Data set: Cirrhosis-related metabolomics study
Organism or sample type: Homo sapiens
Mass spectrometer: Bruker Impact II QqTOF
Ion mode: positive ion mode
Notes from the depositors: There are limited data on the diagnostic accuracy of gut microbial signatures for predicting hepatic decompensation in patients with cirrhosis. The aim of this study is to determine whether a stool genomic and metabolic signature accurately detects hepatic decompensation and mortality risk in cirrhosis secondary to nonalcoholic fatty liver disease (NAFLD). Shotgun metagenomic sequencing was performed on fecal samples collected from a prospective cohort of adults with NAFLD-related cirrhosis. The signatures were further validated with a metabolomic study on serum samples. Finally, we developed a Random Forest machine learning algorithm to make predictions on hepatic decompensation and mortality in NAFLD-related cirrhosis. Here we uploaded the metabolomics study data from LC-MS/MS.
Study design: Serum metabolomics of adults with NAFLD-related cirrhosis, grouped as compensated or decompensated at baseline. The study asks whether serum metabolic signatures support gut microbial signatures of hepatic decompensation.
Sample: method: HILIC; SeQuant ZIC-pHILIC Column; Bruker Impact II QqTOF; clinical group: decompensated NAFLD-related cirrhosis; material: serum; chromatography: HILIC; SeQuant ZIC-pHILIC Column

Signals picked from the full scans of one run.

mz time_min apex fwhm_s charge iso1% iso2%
251.190 34.29 5.0e2 5 - - -
297.285 34.30 4.2e2 10 - - -
696.937 34.35 5.9e2 16 - - -
251.994 34.38 6.9e2 21 - - -
297.250 34.41 5.5e2 5 - - -
227.180 34.41 5.4e2 16 - - -
364.055 34.42 5.3e2 19 - - -
89.063 34.43 5.9e2 9 - - -
382.088 34.43 4.9e2 10 - - -
314.153 34.43 4.5e2 13 - - -
110.063 34.47 6.4e2 8 - - -
101.063 34.47 4.6e2 7 - - -
332.295 34.47 3.8e2 8 - - -
133.110 34.48 3.9e2 5 - - -
388.263 34.51 5.4e2 14 - - -
347.204 34.53 6.5e2 24 - - -
119.091 34.54 8.1e2 85 - - -
181.077 34.54 6.3e2 42 - - -
297.284 34.54 6.2e2 6 - - -
211.176 34.55 5.5e2 19 - - -
368.076 34.55 4.4e2 6 - - -
251.995 34.57 5.2e2 10 - - -
113.075 34.58 6.3e2 7 - - -
115.091 34.59 8.2e2 11 - - -
378.096 34.59 4.4e2 14 - - -
128.086 34.60 8.6e2 28 - - -
344.235 34.60 8.2e2 10 - - -
339.353 34.61 8.6e2 25 - - -
150.097 34.61 4.7e2 5 - - -
528.281 34.61 4.5e2 8 - - -
309.233 34.64 5.2e2 8 - - -
696.939 34.64 4.8e2 5 - - -
723.946 34.65 6.1e2 16 - - -
664.466 34.65 5.8e2 18 - - -
241.221 34.66 5.3e2 8 - - -
297.251 34.67 6.8e2 12 - - -
163.080 34.68 6.2e2 14 - - -
143.086 34.68 3.6e2 7 - - -
128.030 34.72 5.0e2 11 - - -
137.075 34.73 6.1e2 13 - - -
227.183 34.73 4.5e2 7 - - -
269.254 34.75 6.6e2 31 - - -
211.176 34.75 4.9e2 8 - - -
239.154 34.76 6.8e2 76 - - -
141.096 34.76 4.7e2 8 - - -
382.090 34.76 4.4e2 8 - - -
133.109 34.79 4.9e2 8 - - -
155.111 34.81 5.6e2 8 - - -
297.284 34.81 5.1e2 5 - - -
126.059 34.88 9.4e2 6 - - -
344.234 34.88 8.5e2 17 - - -
159.070 34.93 4.5e2 8 - - -
140.086 34.98 4.1e2 5 - - -
